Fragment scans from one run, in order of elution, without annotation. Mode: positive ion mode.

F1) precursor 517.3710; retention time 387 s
mz 156.0740 intensity 5, mz 184.0716 intensity 5, mz 200.9532 intensity 4, mz 211.0713 intensity 4, mz 251.1652 intensity 5, mz 285.0325 intensity 4, mz 321.3346 intensity 8, mz 322.9593 intensity 4, mz 334.0478 intensity 5, mz 452.9974 intensity 4, mz 468.7464 intensity 7, mz 474.0327 intensity 6, mz 499.2509 intensity 7, mz 517.3704 intensity 100

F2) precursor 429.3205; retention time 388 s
mz 136.0075 intensity 3, mz 156.9995 intensity 4, mz 226.9475 intensity 6, mz 245.0596 intensity 3, mz 248.8822 intensity 3, mz 286.7097 intensity 4, mz 301.0949 intensity 5, mz 310.3167 intensity 4, mz 311.0779 intensity 4, mz 313.3312 intensity 4, mz 373.2354 intensity 5, mz 426.3500 intensity 4, mz 427.3892 intensity 3, mz 429.3199 intensity 100

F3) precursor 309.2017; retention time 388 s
mz 83.0886 intensity 5, mz 97.1042 intensity 4, mz 226.0641 intensity 7, mz 229.0392 intensity 4, mz 229.0759 intensity 3, mz 263.2324 intensity 4, mz 274.0888 intensity 5, mz 277.0846 intensity 4, mz 289.0726 intensity 6, mz 292.0772 intensity 3, mz 303.1884 intensity 3, mz 307.1004 intensity 4, mz 307.2792 intensity 6, mz 309.2029 intensity 100

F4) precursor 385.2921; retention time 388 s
mz 95.0855 intensity 4, mz 109.1022 intensity 2, mz 151.9790 intensity 2, mz 168.0936 intensity 2, mz 217.0714 intensity 3, mz 217.8027 intensity 3, mz 264.2691 intensity 3, mz 295.9301 intensity 3, mz 324.3233 intensity 3, mz 331.2969 intensity 3, mz 360.0207 intensity 2, mz 369.2332 intensity 2, mz 383.3511 intensity 2, mz 385.2906 intensity 100

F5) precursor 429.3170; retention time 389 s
mz 161.0244 intensity 12, mz 163.0166 intensity 5, mz 196.9857 intensity 7, mz 224.8895 intensity 6, mz 249.0270 intensity 5, mz 257.1543 intensity 6, mz 277.2240 intensity 7, mz 303.1240 intensity 6, mz 335.0536 intensity 6, mz 391.1322 intensity 6, mz 409.1325 intensity 6, mz 410.1118 intensity 7, mz 427.3385 intensity 9, mz 429.3167 intensity 100

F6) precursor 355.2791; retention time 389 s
mz 75.0273 intensity 11, mz 97.0080 intensity 5, mz 183.0494 intensity 8, mz 262.8805 intensity 5, mz 299.0649 intensity 7, mz 331.3018 intensity 27, mz 332.3152 intensity 10, mz 337.2891 intensity 9, mz 338.3339 intensity 10, mz 343.0233 intensity 5, mz 349.3112 intensity 6, mz 353.0705 intensity 9, mz 353.2845 intensity 8, mz 355.2813 intensity 100

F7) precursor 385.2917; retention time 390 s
mz 95.0054 intensity 8, mz 131.0802 intensity 8, mz 153.0879 intensity 10, mz 160.9895 intensity 7, mz 203.1351 intensity 8, mz 206.0723 intensity 9, mz 206.1997 intensity 8, mz 324.2903 intensity 8, mz 324.3278 intensity 16, mz 332.2216 intensity 10, mz 341.0214 intensity 11, mz 366.1785 intensity 9, mz 370.0185 intensity 10, mz 385.2903 intensity 100

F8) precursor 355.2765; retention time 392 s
mz 77.0092 intensity 5, mz 99.0598 intensity 4, mz 111.1182 intensity 4, mz 113.0770 intensity 5, mz 115.0638 intensity 4, mz 115.1113 intensity 4, mz 139.0683 intensity 5, mz 309.3146 intensity 5, mz 313.1765 intensity 4, mz 331.2938 intensity 8, mz 332.3052 intensity 6, mz 353.2738 intensity 7, mz 353.3632 intensity 4, mz 355.2809 intensity 100

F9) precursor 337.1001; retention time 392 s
mz 97.1025 intensity 5, mz 117.0689 intensity 5, mz 133.0978 intensity 5, mz 140.0671 intensity 7, mz 151.1001 intensity 9, mz 153.1244 intensity 6, mz 167.0674 intensity 6, mz 198.1313 intensity 5, mz 205.1750 intensity 5, mz 271.2039 intensity 7, mz 298.7470 intensity 6, mz 319.2103 intensity 6, mz 319.2975 intensity 11, mz 337.1001 intensity 100

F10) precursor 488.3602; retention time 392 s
mz 125.0058 intensity 12, mz 173.0188 intensity 11, mz 179.1390 intensity 12, mz 182.9669 intensity 11, mz 189.1203 intensity 20, mz 194.9817 intensity 15, mz 276.9563 intensity 13, mz 292.9687 intensity 13, mz 313.2353 intensity 14, mz 313.2722 intensity 100, mz 314.2759 intensity 20, mz 375.0290 intensity 12, mz 423.3742 intensity 12, mz 488.3610 intensity 99

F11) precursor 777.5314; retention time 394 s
mz 87.0456 intensity 5, mz 161.0774 intensity 6, mz 263.0266 intensity 5, mz 334.0339 intensity 6, mz 338.1208 intensity 5, mz 353.0491 intensity 5, mz 467.2316 intensity 6, mz 592.5054 intensity 5, mz 605.3641 intensity 6, mz 605.5526 intensity 6, mz 735.4384 intensity 5, mz 738.0460 intensity 5, mz 760.0563 intensity 5, mz 777.5349 intensity 100

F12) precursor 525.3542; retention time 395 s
mz 157.0117 intensity 9, mz 186.1168 intensity 7, mz 231.0082 intensity 7, mz 283.1785 intensity 10, mz 327.1959 intensity 13, mz 339.2937 intensity 14, mz 341.3048 intensity 29, mz 342.3091 intensity 9, mz 354.2950 intensity 7, mz 477.2510 intensity 7, mz 507.3568 intensity 8, mz 510.4200 intensity 7, mz 522.8594 intensity 8, mz 525.3499 intensity 100

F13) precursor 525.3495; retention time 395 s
mz 106.0517 intensity 10, mz 133.0888 intensity 8, mz 155.0111 intensity 9, mz 177.1112 intensity 6, mz 198.9679 intensity 6, mz 339.1248 intensity 6, mz 339.2891 intensity 9, mz 341.3036 intensity 40, mz 421.2704 intensity 9, mz 464.2353 intensity 6, mz 508.3026 intensity 7, mz 509.4063 intensity 8, mz 523.2326 intensity 6, mz 525.3525 intensity 100

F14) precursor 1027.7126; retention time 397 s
mz 87.1077 intensity 5, mz 117.0913 intensity 4, mz 168.0685 intensity 4, mz 174.9751 intensity 5, mz 240.0998 intensity 4, mz 466.3059 intensity 4, mz 509.1021 intensity 4, mz 623.0578 intensity 5, mz 665.9401 intensity 4, mz 679.4366 intensity 7, mz 819.6532 intensity 4, mz 844.9957 intensity 4, mz 934.9634 intensity 4, mz 1027.7152 intensity 100

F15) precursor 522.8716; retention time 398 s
mz 117.0914 intensity 48, mz 126.0010 intensity 26, mz 128.0894 intensity 29, mz 133.0842 intensity 26, mz 155.0103 intensity 28, mz 183.9509 intensity 38, mz 184.0700 intensity 89, mz 215.1483 intensity 39, mz 223.0093 intensity 42, mz 231.9943 intensity 32, mz 256.3041 intensity 35, mz 341.3033 intensity 100, mz 357.6828 intensity 32, mz 506.3283 intensity 31

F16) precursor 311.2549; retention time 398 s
mz 93.0713 intensity 8, mz 95.0149 intensity 9, mz 112.0810 intensity 5, mz 113.1336 intensity 5, mz 117.0915 intensity 7, mz 141.0896 intensity 9, mz 214.9354 intensity 7, mz 220.0232 intensity 4, mz 250.9397 intensity 5, mz 266.7243 intensity 10, mz 271.1117 intensity 6, mz 309.2179 intensity 7, mz 309.3233 intensity 5, mz 311.2553 intensity 100

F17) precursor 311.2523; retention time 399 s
mz 86.1062 intensity 5, mz 127.0369 intensity 4, mz 131.0954 intensity 5, mz 163.0028 intensity 5, mz 165.1267 intensity 4, mz 170.9146 intensity 3, mz 175.0562 intensity 7, mz 190.0583 intensity 5, mz 254.1081 intensity 4, mz 309.2074 intensity 5, mz 311.2546 intensity 100

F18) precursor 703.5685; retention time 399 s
mz 86.0998 intensity 5, mz 124.9974 intensity 5, mz 133.0901 intensity 5, mz 137.0627 intensity 4, mz 184.0721 intensity 100, mz 185.0716 intensity 14, mz 243.2652 intensity 6, mz 330.9218 intensity 6, mz 552.0355 intensity 4, mz 563.5051 intensity 13, mz 564.5095 intensity 5, mz 644.0037 intensity 24, mz 662.8403 intensity 4, mz 703.5721 intensity 24

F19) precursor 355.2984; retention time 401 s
mz 75.0272 intensity 22, mz 77.0099 intensity 25, mz 93.0378 intensity 46, mz 95.0174 intensity 52, mz 115.0566 intensity 24, mz 140.1555 intensity 28, mz 179.0818 intensity 23, mz 213.1637 intensity 22, mz 295.2799 intensity 27, mz 296.9711 intensity 34, mz 319.3055 intensity 25, mz 331.2998 intensity 100, mz 332.2107 intensity 25, mz 332.2983 intensity 71

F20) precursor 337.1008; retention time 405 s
mz 97.9937 intensity 8, mz 120.0801 intensity 10, mz 152.0843 intensity 7, mz 163.0045 intensity 6, mz 268.9654 intensity 9, mz 335.1250 intensity 8, mz 335.2139 intensity 12, mz 337.1031 intensity 100

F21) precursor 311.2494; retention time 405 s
mz 80.9474 intensity 49, mz 95.0829 intensity 82, mz 143.0301 intensity 53, mz 144.0887 intensity 47, mz 155.0608 intensity 71, mz 203.1814 intensity 56, mz 226.9502 intensity 89, mz 254.3200 intensity 56, mz 264.1218 intensity 58, mz 291.1689 intensity 47, mz 291.2050 intensity 53, mz 309.1298 intensity 100, mz 309.1685 intensity 47, mz 309.3148 intensity 89

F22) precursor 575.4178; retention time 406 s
mz 125.0172 intensity 7, mz 167.0580 intensity 8, mz 175.1461 intensity 8, mz 297.2445 intensity 8, mz 421.2794 intensity 7, mz 436.8812 intensity 7, mz 443.8635 intensity 11, mz 444.0327 intensity 7, mz 489.3136 intensity 7, mz 517.2814 intensity 8, mz 555.4286 intensity 7, mz 565.0718 intensity 11, mz 568.9465 intensity 9, mz 575.4153 intensity 100

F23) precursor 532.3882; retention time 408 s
mz 77.0535 intensity 12, mz 117.0894 intensity 100, mz 118.0990 intensity 14, mz 175.1329 intensity 30, mz 198.9677 intensity 21, mz 289.0366 intensity 16, mz 293.2573 intensity 13, mz 294.1058 intensity 13, mz 329.1029 intensity 16, mz 349.2269 intensity 12, mz 367.2822 intensity 20, mz 468.0234 intensity 15, mz 507.2258 intensity 17, mz 532.3920 intensity 61

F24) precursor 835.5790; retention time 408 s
mz 126.0542 intensity 10, mz 184.0743 intensity 14, mz 186.0746 intensity 8, mz 187.0793 intensity 9, mz 188.9813 intensity 9, mz 195.0670 intensity 11, mz 204.0777 intensity 8, mz 398.6761 intensity 9, mz 441.2322 intensity 10, mz 575.5286 intensity 10, mz 607.0568 intensity 8, mz 786.3877 intensity 10, mz 812.8450 intensity 9, mz 835.5829 intensity 100

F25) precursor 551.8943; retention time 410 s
mz 101.0622 intensity 76, mz 118.0897 intensity 60, mz 123.1190 intensity 71, mz 169.0237 intensity 52, mz 180.9975 intensity 64, mz 186.1250 intensity 74, mz 215.0263 intensity 69, mz 389.2473 intensity 88, mz 430.9928 intensity 52, mz 491.2958 intensity 57, mz 509.2127 intensity 57, mz 543.3914 intensity 100, mz 544.8894 intensity 60, mz 550.3042 intensity 64

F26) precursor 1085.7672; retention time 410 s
mz 199.1695 intensity 5, mz 224.0887 intensity 4, mz 263.1374 intensity 4, mz 272.2034 intensity 4, mz 414.1024 intensity 6, mz 449.2965 intensity 4, mz 570.8698 intensity 4, mz 636.7068 intensity 5, mz 801.0212 intensity 4, mz 861.3670 intensity 5, mz 882.2139 intensity 4, mz 1078.9984 intensity 6, mz 1082.3066 intensity 5, mz 1085.7539 intensity 100

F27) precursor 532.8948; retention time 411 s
mz 108.0858 intensity 16, mz 117.0895 intensity 100, mz 118.0934 intensity 23, mz 135.0993 intensity 17, mz 175.1322 intensity 90, mz 191.1501 intensity 9, mz 196.0065 intensity 9, mz 233.1741 intensity 23, mz 234.1300 intensity 11, mz 251.1841 intensity 10, mz 262.1919 intensity 15, mz 349.2666 intensity 14, mz 530.3693 intensity 10, mz 531.3857 intensity 16

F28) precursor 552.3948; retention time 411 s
mz 109.0994 intensity 20, mz 115.0549 intensity 22, mz 163.1461 intensity 28, mz 186.1262 intensity 100, mz 244.1638 intensity 23, mz 313.1920 intensity 36, mz 354.8896 intensity 23, mz 421.2892 intensity 25, mz 472.3699 intensity 25, mz 509.3226 intensity 24, mz 517.9172 intensity 29, mz 520.8171 intensity 30, mz 532.2558 intensity 27, mz 550.6230 intensity 31

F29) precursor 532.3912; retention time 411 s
mz 117.0925 intensity 100, mz 139.0391 intensity 10, mz 146.1136 intensity 27, mz 173.0880 intensity 10, mz 175.1323 intensity 92, mz 176.1360 intensity 36, mz 204.1478 intensity 20, mz 206.0671 intensity 13, mz 233.1709 intensity 25, mz 262.1872 intensity 13, mz 270.9746 intensity 12, mz 292.2164 intensity 10, mz 427.2102 intensity 10, mz 459.2189 intensity 13

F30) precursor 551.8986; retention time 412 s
mz 90.9817 intensity 36, mz 117.0891 intensity 31, mz 175.1329 intensity 35, mz 186.1223 intensity 100, mz 245.1702 intensity 42, mz 358.2863 intensity 39, mz 369.3326 intensity 36, mz 458.0272 intensity 32, mz 466.9116 intensity 44, mz 500.0149 intensity 58, mz 526.0262 intensity 35, mz 533.9280 intensity 43, mz 538.7516 intensity 35, mz 543.3793 intensity 48

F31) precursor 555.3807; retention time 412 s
mz 170.9649 intensity 20, mz 197.2184 intensity 16, mz 221.1467 intensity 17, mz 234.0819 intensity 17, mz 332.9541 intensity 18, mz 389.9214 intensity 17, mz 432.2426 intensity 18, mz 437.3473 intensity 17, mz 439.9731 intensity 25, mz 463.0182 intensity 17, mz 486.8708 intensity 18, mz 497.2856 intensity 16, mz 508.1593 intensity 26, mz 555.3840 intensity 100

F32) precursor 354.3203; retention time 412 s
mz 75.0292 intensity 20, mz 79.0241 intensity 16, mz 93.0309 intensity 12, mz 117.0732 intensity 15, mz 121.0693 intensity 13, mz 125.0629 intensity 17, mz 131.0854 intensity 14, mz 314.2896 intensity 12, mz 331.3018 intensity 100, mz 332.2904 intensity 16, mz 334.9881 intensity 13, mz 343.7766 intensity 14, mz 344.2967 intensity 12, mz 349.3086 intensity 29

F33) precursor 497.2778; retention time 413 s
mz 81.0331 intensity 8, mz 84.9129 intensity 7, mz 135.1160 intensity 7, mz 209.1629 intensity 8, mz 233.0419 intensity 7, mz 249.2152 intensity 8, mz 313.2762 intensity 29, mz 325.2815 intensity 7, mz 387.2731 intensity 9, mz 393.2404 intensity 16, mz 449.2663 intensity 7, mz 480.2642 intensity 12, mz 495.2711 intensity 7, mz 497.2820 intensity 100

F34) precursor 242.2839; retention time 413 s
mz 143.0892 intensity 5, mz 172.0026 intensity 6, mz 242.2819 intensity 100

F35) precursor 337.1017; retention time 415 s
mz 85.1042 intensity 8, mz 100.0779 intensity 8, mz 127.0352 intensity 7, mz 128.1148 intensity 8, mz 168.0317 intensity 5, mz 222.1163 intensity 5, mz 229.0379 intensity 6, mz 234.9905 intensity 5, mz 247.9501 intensity 5, mz 275.1748 intensity 6, mz 296.1434 intensity 6, mz 335.1357 intensity 4, mz 335.2197 intensity 5, mz 337.1039 intensity 100

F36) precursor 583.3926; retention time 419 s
mz 226.9148 intensity 6, mz 244.1485 intensity 8, mz 273.1864 intensity 5, mz 392.9154 intensity 6, mz 411.7569 intensity 6, mz 413.1222 intensity 6, mz 445.2366 intensity 7, mz 519.2540 intensity 6, mz 540.8429 intensity 6, mz 544.9787 intensity 7, mz 553.5461 intensity 6, mz 558.0150 intensity 12, mz 581.2440 intensity 5, mz 583.3907 intensity 100

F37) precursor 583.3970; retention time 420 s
mz 101.0754 intensity 4, mz 160.9461 intensity 3, mz 161.0926 intensity 4, mz 175.1308 intensity 6, mz 186.1215 intensity 4, mz 247.9503 intensity 4, mz 280.2945 intensity 4, mz 316.9430 intensity 5, mz 475.9859 intensity 4, mz 518.3362 intensity 3, mz 558.0084 intensity 7, mz 576.5324 intensity 4, mz 581.4250 intensity 4, mz 583.3968 intensity 100

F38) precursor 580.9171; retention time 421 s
mz 86.0797 intensity 94, mz 117.0907 intensity 75, mz 154.9444 intensity 90, mz 176.0996 intensity 54, mz 177.1365 intensity 58, mz 264.2675 intensity 58, mz 267.9966 intensity 52, mz 324.2232 intensity 58, mz 353.2607 intensity 75, mz 411.9821 intensity 58, mz 516.0204 intensity 54, mz 558.0170 intensity 67, mz 572.4083 intensity 100, mz 579.3572 intensity 88

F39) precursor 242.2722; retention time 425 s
mz 85.0686 intensity 73, mz 158.1054 intensity 67, mz 177.1612 intensity 100, mz 177.9904 intensity 73, mz 223.0931 intensity 73

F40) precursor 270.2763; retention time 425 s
mz 91.0561 intensity 9, mz 95.0860 intensity 6, mz 111.1199 intensity 8, mz 113.1215 intensity 10, mz 132.9829 intensity 6, mz 142.0741 intensity 8, mz 156.9813 intensity 7, mz 158.1521 intensity 6, mz 159.1624 intensity 12, mz 178.8948 intensity 6, mz 203.0485 intensity 11, mz 211.1441 intensity 7, mz 221.1455 intensity 9, mz 270.2788 intensity 100

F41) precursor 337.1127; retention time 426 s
mz 95.0855 intensity 58, mz 111.0744 intensity 64, mz 127.0349 intensity 67, mz 135.1159 intensity 100, mz 190.9929 intensity 56, mz 227.1356 intensity 47, mz 235.0158 intensity 64, mz 243.1077 intensity 58, mz 252.9252 intensity 69, mz 270.2795 intensity 56, mz 295.1637 intensity 50, mz 319.0553 intensity 67, mz 335.2284 intensity 97

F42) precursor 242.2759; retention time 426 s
mz 85.1054 intensity 66, mz 155.9770 intensity 100, mz 160.9635 intensity 77, mz 180.0815 intensity 94, mz 212.1418 intensity 63, mz 228.9961 intensity 49

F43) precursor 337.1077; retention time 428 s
mz 151.0950 intensity 7, mz 165.0836 intensity 6, mz 195.1146 intensity 6, mz 268.0827 intensity 4, mz 277.2069 intensity 4, mz 293.2750 intensity 6, mz 298.1170 intensity 8, mz 319.2869 intensity 4, mz 326.9410 intensity 8, mz 335.3147 intensity 15, mz 337.1034 intensity 100

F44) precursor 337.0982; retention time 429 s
mz 214.8714 intensity 64, mz 221.1255 intensity 100, mz 308.9022 intensity 64, mz 335.2455 intensity 82

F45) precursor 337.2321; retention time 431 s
mz 96.0831 intensity 19, mz 149.0552 intensity 21, mz 212.2030 intensity 24, mz 215.0890 intensity 40, mz 222.1927 intensity 19, mz 247.1795 intensity 51, mz 249.1811 intensity 40, mz 256.0744 intensity 23, mz 279.1549 intensity 29, mz 318.2179 intensity 21, mz 335.1257 intensity 20, mz 335.1683 intensity 27, mz 337.2322 intensity 100

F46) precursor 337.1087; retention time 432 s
mz 96.0906 intensity 7, mz 149.0234 intensity 6, mz 149.0630 intensity 4, mz 259.9649 intensity 7, mz 278.2181 intensity 6, mz 335.1840 intensity 4, mz 335.2678 intensity 9, mz 337.1041 intensity 100

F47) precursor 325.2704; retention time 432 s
mz 81.0723 intensity 100, mz 137.0568 intensity 78, mz 154.0892 intensity 91, mz 229.1431 intensity 100, mz 256.9136 intensity 91, mz 285.2132 intensity 83, mz 304.0344 intensity 91, mz 306.1472 intensity 91, mz 310.3091 intensity 83, mz 323.2913 intensity 83

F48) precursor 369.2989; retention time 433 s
mz 123.0782 intensity 50, mz 174.0228 intensity 71, mz 183.0815 intensity 85, mz 187.1484 intensity 94, mz 208.1866 intensity 100, mz 268.2642 intensity 50, mz 269.9748 intensity 50, mz 283.1524 intensity 65, mz 321.2239 intensity 85, mz 330.9442 intensity 56, mz 335.2622 intensity 53, mz 354.3282 intensity 71, mz 367.2588 intensity 79, mz 367.2840 intensity 82

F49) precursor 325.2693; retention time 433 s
mz 157.1005 intensity 8, mz 167.1750 intensity 7, mz 189.1560 intensity 6, mz 245.2236 intensity 5, mz 251.1227 intensity 6, mz 256.0579 intensity 6, mz 283.1666 intensity 8, mz 283.2624 intensity 5, mz 292.2130 intensity 5, mz 302.9220 intensity 10, mz 307.2664 intensity 5, mz 310.3094 intensity 5, mz 322.9834 intensity 7, mz 325.2693 intensity 100

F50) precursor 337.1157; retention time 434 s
mz 83.0885 intensity 56, mz 133.0754 intensity 68, mz 135.0033 intensity 63, mz 159.0398 intensity 59, mz 191.1053 intensity 41, mz 240.9007 intensity 56, mz 250.2189 intensity 49, mz 312.2002 intensity 56, mz 313.0153 intensity 41, mz 335.1682 intensity 78, mz 335.2160 intensity 100, mz 335.2681 intensity 46

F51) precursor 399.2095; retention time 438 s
mz 123.0793 intensity 6, mz 129.0144 intensity 6, mz 157.1565 intensity 6, mz 159.9669 intensity 7, mz 180.9750 intensity 7, mz 210.0022 intensity 7, mz 311.2945 intensity 11, mz 321.1663 intensity 7, mz 327.8613 intensity 6, mz 354.9036 intensity 7, mz 357.9798 intensity 6, mz 358.9934 intensity 12, mz 379.1626 intensity 6, mz 399.2127 intensity 100

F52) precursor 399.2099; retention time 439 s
mz 100.0751 intensity 3, mz 115.9628 intensity 6, mz 133.9664 intensity 4, mz 156.1388 intensity 5, mz 199.0721 intensity 3, mz 205.9567 intensity 3, mz 243.0762 intensity 5, mz 261.9919 intensity 3, mz 299.1581 intensity 5, mz 300.1416 intensity 3, mz 311.2900 intensity 8, mz 378.9947 intensity 5, mz 387.0123 intensity 3, mz 399.2097 intensity 100

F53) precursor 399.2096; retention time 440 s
mz 123.0760 intensity 8, mz 133.9717 intensity 9, mz 143.0136 intensity 10, mz 167.1440 intensity 7, mz 193.0358 intensity 8, mz 206.9726 intensity 10, mz 264.2671 intensity 13, mz 295.1633 intensity 7, mz 311.2937 intensity 8, mz 367.0007 intensity 13, mz 368.0031 intensity 8, mz 377.9809 intensity 10, mz 395.9758 intensity 12, mz 399.2117 intensity 100

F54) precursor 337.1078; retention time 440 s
mz 80.9491 intensity 9, mz 85.1010 intensity 6, mz 138.0951 intensity 7, mz 164.1402 intensity 7, mz 169.0209 intensity 8, mz 203.0728 intensity 7, mz 208.1002 intensity 8, mz 235.1012 intensity 5, mz 253.1186 intensity 7, mz 264.2759 intensity 5, mz 278.2868 intensity 5, mz 335.2541 intensity 8, mz 337.1041 intensity 100

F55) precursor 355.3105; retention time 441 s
mz 95.0178 intensity 13, mz 96.9984 intensity 7, mz 117.0732 intensity 31, mz 131.0871 intensity 14, mz 147.0820 intensity 7, mz 289.2649 intensity 7, mz 295.1902 intensity 6, mz 313.2876 intensity 15, mz 331.2996 intensity 100, mz 332.3062 intensity 17, mz 333.2946 intensity 8, mz 349.3102 intensity 15, mz 350.3164 intensity 13, mz 353.2786 intensity 10

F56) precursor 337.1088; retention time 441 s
mz 117.0697 intensity 7, mz 125.1068 intensity 6, mz 127.0398 intensity 5, mz 127.1079 intensity 5, mz 157.1013 intensity 8, mz 185.1841 intensity 7, mz 207.1743 intensity 5, mz 210.1250 intensity 6, mz 233.9133 intensity 4, mz 315.2321 intensity 5, mz 335.2361 intensity 8, mz 335.2637 intensity 7, mz 335.3057 intensity 8, mz 337.1051 intensity 100

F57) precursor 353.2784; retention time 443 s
mz 75.0305 intensity 14, mz 93.0414 intensity 13, mz 95.0882 intensity 7, mz 117.0733 intensity 23, mz 131.0903 intensity 17, mz 135.0833 intensity 10, mz 149.1015 intensity 12, mz 313.2883 intensity 31, mz 314.2953 intensity 15, mz 331.2991 intensity 100, mz 332.3012 intensity 27, mz 349.3170 intensity 24, mz 350.3100 intensity 9, mz 353.2748 intensity 14

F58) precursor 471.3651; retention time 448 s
mz 125.1378 intensity 5, mz 135.0713 intensity 5, mz 158.9603 intensity 4, mz 171.9898 intensity 6, mz 183.0695 intensity 6, mz 185.0488 intensity 5, mz 200.0974 intensity 5, mz 202.9353 intensity 4, mz 250.8878 intensity 5, mz 283.2634 intensity 4, mz 332.2312 intensity 5, mz 407.3127 intensity 6, mz 424.2000 intensity 4, mz 471.3633 intensity 100

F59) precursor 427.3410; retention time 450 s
mz 197.0545 intensity 5, mz 258.0419 intensity 4, mz 265.2297 intensity 7, mz 280.9308 intensity 4, mz 297.9189 intensity 4, mz 324.3217 intensity 4, mz 325.2290 intensity 7, mz 339.8619 intensity 5, mz 385.3472 intensity 6, mz 403.1371 intensity 4, mz 406.3101 intensity 7, mz 424.4394 intensity 5, mz 425.3189 intensity 13, mz 427.3423 intensity 100

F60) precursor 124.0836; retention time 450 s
mz 117.9575 intensity 5, mz 124.0870 intensity 100

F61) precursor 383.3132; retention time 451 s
mz 81.0177 intensity 2, mz 170.1053 intensity 3, mz 173.0471 intensity 3, mz 226.0397 intensity 3, mz 252.9053 intensity 6, mz 262.9569 intensity 3, mz 289.1872 intensity 3, mz 316.2291 intensity 4, mz 317.0109 intensity 3, mz 322.2700 intensity 3, mz 338.3280 intensity 4, mz 377.2161 intensity 4, mz 381.3266 intensity 3, mz 383.3123 intensity 100

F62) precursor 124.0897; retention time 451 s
mz 107.0596 intensity 6, mz 116.9713 intensity 4, mz 119.9603 intensity 5, mz 124.0871 intensity 100

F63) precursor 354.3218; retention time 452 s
mz 75.0284 intensity 21, mz 93.0354 intensity 17, mz 97.1019 intensity 12, mz 117.0737 intensity 28, mz 135.0807 intensity 13, mz 174.9904 intensity 12, mz 184.0775 intensity 13, mz 295.2806 intensity 15, mz 313.2879 intensity 52, mz 331.2397 intensity 14, mz 331.3051 intensity 100, mz 332.3074 intensity 26, mz 349.3092 intensity 24, mz 354.3203 intensity 99

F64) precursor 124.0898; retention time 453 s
mz 84.0476 intensity 5, mz 116.9654 intensity 4, mz 124.0870 intensity 100

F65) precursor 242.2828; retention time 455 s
mz 85.1038 intensity 9, mz 86.0997 intensity 6, mz 176.9149 intensity 4, mz 206.9938 intensity 5, mz 242.2819 intensity 100

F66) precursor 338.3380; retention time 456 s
mz 195.1202 intensity 54, mz 218.8630 intensity 100, mz 231.0813 intensity 69, mz 270.8649 intensity 51, mz 303.1478 intensity 60, mz 319.1284 intensity 60

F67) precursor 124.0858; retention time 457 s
mz 83.0590 intensity 12, mz 97.0279 intensity 5, mz 107.0621 intensity 7, mz 124.0871 intensity 100

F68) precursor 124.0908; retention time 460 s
mz 83.0622 intensity 73, mz 84.0380 intensity 100

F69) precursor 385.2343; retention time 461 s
mz 82.9483 intensity 10, mz 129.1220 intensity 13, mz 150.9378 intensity 8, mz 189.0652 intensity 7, mz 208.1007 intensity 9, mz 210.8972 intensity 7, mz 255.2485 intensity 7, mz 274.0691 intensity 10, mz 338.3447 intensity 32, mz 341.7774 intensity 7, mz 383.2818 intensity 11, mz 383.3127 intensity 12, mz 383.6879 intensity 7, mz 385.2390 intensity 100

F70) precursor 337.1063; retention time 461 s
mz 86.0965 intensity 10, mz 97.1043 intensity 6, mz 165.1646 intensity 7, mz 179.1219 intensity 9, mz 184.8890 intensity 6, mz 218.8627 intensity 5, mz 277.0755 intensity 5, mz 322.3229 intensity 7, mz 335.1780 intensity 4, mz 337.1051 intensity 100

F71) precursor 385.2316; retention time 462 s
mz 124.9995 intensity 7, mz 141.0366 intensity 8, mz 171.1171 intensity 7, mz 184.0742 intensity 7, mz 264.2573 intensity 13, mz 325.3010 intensity 7, mz 355.8107 intensity 10, mz 358.8792 intensity 7, mz 360.3353 intensity 7, mz 361.8203 intensity 7, mz 368.3208 intensity 6, mz 383.2456 intensity 8, mz 383.2723 intensity 15, mz 385.2368 intensity 100

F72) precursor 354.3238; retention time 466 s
mz 79.0224 intensity 12, mz 85.0476 intensity 8, mz 95.0173 intensity 17, mz 96.0153 intensity 9, mz 117.0726 intensity 17, mz 118.0733 intensity 10, mz 123.1158 intensity 8, mz 147.0813 intensity 11, mz 167.1011 intensity 9, mz 181.1214 intensity 7, mz 313.2903 intensity 26, mz 331.3012 intensity 100, mz 332.3047 intensity 19, mz 349.3115 intensity 22

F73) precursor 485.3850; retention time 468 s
mz 205.1941 intensity 5, mz 247.0247 intensity 7, mz 275.2527 intensity 5, mz 300.8095 intensity 5, mz 311.2542 intensity 5, mz 313.2656 intensity 13, mz 316.9088 intensity 5, mz 320.8598 intensity 7, mz 328.0345 intensity 7, mz 374.9095 intensity 5, mz 469.3556 intensity 5, mz 483.2589 intensity 5, mz 483.3092 intensity 5, mz 485.3814 intensity 100

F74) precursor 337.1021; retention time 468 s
mz 82.9490 intensity 5, mz 83.0872 intensity 4, mz 95.0771 intensity 4, mz 183.1953 intensity 5, mz 280.2655 intensity 5, mz 290.8933 intensity 4, mz 319.2982 intensity 7, mz 320.2675 intensity 4, mz 326.9142 intensity 5, mz 337.1014 intensity 100

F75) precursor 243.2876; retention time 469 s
mz 111.1170 intensity 27, mz 162.9046 intensity 24, mz 200.0212 intensity 22, mz 202.8985 intensity 24, mz 208.1731 intensity 28, mz 243.2848 intensity 100

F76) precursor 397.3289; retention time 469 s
mz 90.9806 intensity 5, mz 98.9869 intensity 8, mz 101.0707 intensity 5, mz 181.1602 intensity 5, mz 195.0693 intensity 5, mz 197.0793 intensity 6, mz 225.2263 intensity 7, mz 252.9623 intensity 5, mz 258.7085 intensity 6, mz 263.9163 intensity 6, mz 310.8081 intensity 5, mz 357.1871 intensity 5, mz 385.0370 intensity 5, mz 397.3292 intensity 100

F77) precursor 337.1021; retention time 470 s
mz 90.9780 intensity 7, mz 97.1037 intensity 5, mz 109.1004 intensity 12, mz 123.1172 intensity 5, mz 170.9933 intensity 5, mz 173.1532 intensity 6, mz 179.1774 intensity 8, mz 184.8874 intensity 6, mz 193.1930 intensity 8, mz 200.9519 intensity 7, mz 319.2859 intensity 7, mz 321.2872 intensity 6, mz 335.2492 intensity 7, mz 337.1042 intensity 100

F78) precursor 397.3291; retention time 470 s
mz 97.1034 intensity 5, mz 145.0366 intensity 5, mz 185.8931 intensity 6, mz 197.0452 intensity 6, mz 198.0911 intensity 6, mz 208.9619 intensity 6, mz 218.8736 intensity 5, mz 226.9508 intensity 5, mz 242.8333 intensity 5, mz 263.8703 intensity 5, mz 290.0524 intensity 6, mz 327.9629 intensity 5, mz 395.3269 intensity 6, mz 397.3294 intensity 100

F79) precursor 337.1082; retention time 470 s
mz 80.9491 intensity 4, mz 107.0873 intensity 6, mz 244.8440 intensity 7, mz 256.1394 intensity 5, mz 295.1541 intensity 5, mz 319.3084 intensity 6, mz 320.2992 intensity 5, mz 335.1743 intensity 10, mz 335.2032 intensity 7, mz 337.1037 intensity 100

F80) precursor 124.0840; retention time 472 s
mz 115.9640 intensity 7, mz 124.0871 intensity 100

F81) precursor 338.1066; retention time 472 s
mz 87.0492 intensity 19, mz 132.9858 intensity 11, mz 135.1136 intensity 11, mz 149.0305 intensity 17, mz 167.9244 intensity 21, mz 180.9189 intensity 11, mz 198.8843 intensity 13, mz 210.1432 intensity 16, mz 214.8615 intensity 15, mz 239.2175 intensity 20, mz 249.1831 intensity 11, mz 269.8626 intensity 13, mz 301.2892 intensity 15, mz 338.1088 intensity 100

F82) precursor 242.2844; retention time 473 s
mz 85.1052 intensity 16, mz 122.0173 intensity 5, mz 172.1081 intensity 5, mz 184.8910 intensity 8, mz 215.1118 intensity 6, mz 242.2816 intensity 100

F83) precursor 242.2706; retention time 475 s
mz 85.1039 intensity 100, mz 101.0245 intensity 58, mz 129.0599 intensity 65, mz 184.8603 intensity 51, mz 184.8870 intensity 49, mz 193.0468 intensity 74, mz 195.9670 intensity 54

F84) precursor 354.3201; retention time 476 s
mz 77.0079 intensity 12, mz 113.0275 intensity 17, mz 117.0719 intensity 10, mz 131.0895 intensity 17, mz 147.0852 intensity 12, mz 163.1162 intensity 9, mz 216.9215 intensity 10, mz 285.2591 intensity 12, mz 313.2901 intensity 57, mz 331.2301 intensity 9, mz 331.2997 intensity 100, mz 332.3056 intensity 40, mz 349.3122 intensity 11, mz 354.3189 intensity 54

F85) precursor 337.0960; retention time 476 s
mz 77.0064 intensity 58, mz 80.9490 intensity 81, mz 81.0721 intensity 60, mz 83.0887 intensity 65, mz 85.1031 intensity 52, mz 127.0374 intensity 50, mz 177.1611 intensity 48, mz 184.8896 intensity 75, mz 200.9420 intensity 54, mz 214.8732 intensity 48, mz 242.8443 intensity 79, mz 256.1177 intensity 46, mz 333.6511 intensity 48, mz 335.1694 intensity 100

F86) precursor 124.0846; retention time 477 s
mz 84.0522 intensity 4, mz 107.0581 intensity 4, mz 124.0867 intensity 100

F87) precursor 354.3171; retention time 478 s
mz 75.0292 intensity 15, mz 85.1018 intensity 11, mz 117.0716 intensity 10, mz 131.0901 intensity 7, mz 163.0758 intensity 7, mz 267.1290 intensity 7, mz 313.2856 intensity 32, mz 313.7484 intensity 8, mz 314.2915 intensity 9, mz 331.2307 intensity 9, mz 331.3018 intensity 100, mz 332.3044 intensity 15, mz 349.3063 intensity 14, mz 354.3188 intensity 46

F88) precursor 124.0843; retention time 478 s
mz 83.0624 intensity 8, mz 108.0650 intensity 4, mz 115.9692 intensity 8, mz 116.9689 intensity 11, mz 124.0870 intensity 100

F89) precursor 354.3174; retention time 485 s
mz 75.0283 intensity 9, mz 77.0048 intensity 7, mz 95.0175 intensity 19, mz 111.0474 intensity 8, mz 117.0781 intensity 7, mz 131.0844 intensity 10, mz 147.0826 intensity 9, mz 216.9235 intensity 7, mz 301.2542 intensity 7, mz 313.2952 intensity 22, mz 331.2989 intensity 100, mz 332.3059 intensity 12, mz 349.3099 intensity 21, mz 354.3203 intensity 55

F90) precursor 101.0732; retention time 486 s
mz 76.9334 intensity 7, mz 88.0242 intensity 7, mz 97.0308 intensity 12, mz 101.0732 intensity 100

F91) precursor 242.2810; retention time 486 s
mz 85.1012 intensity 10, mz 171.0788 intensity 11, mz 184.8877 intensity 21, mz 199.0844 intensity 6, mz 200.2000 intensity 8, mz 203.8790 intensity 5, mz 242.2834 intensity 100

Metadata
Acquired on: impact
Run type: blank
Method: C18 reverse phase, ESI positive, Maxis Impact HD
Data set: Malawi Legume Study
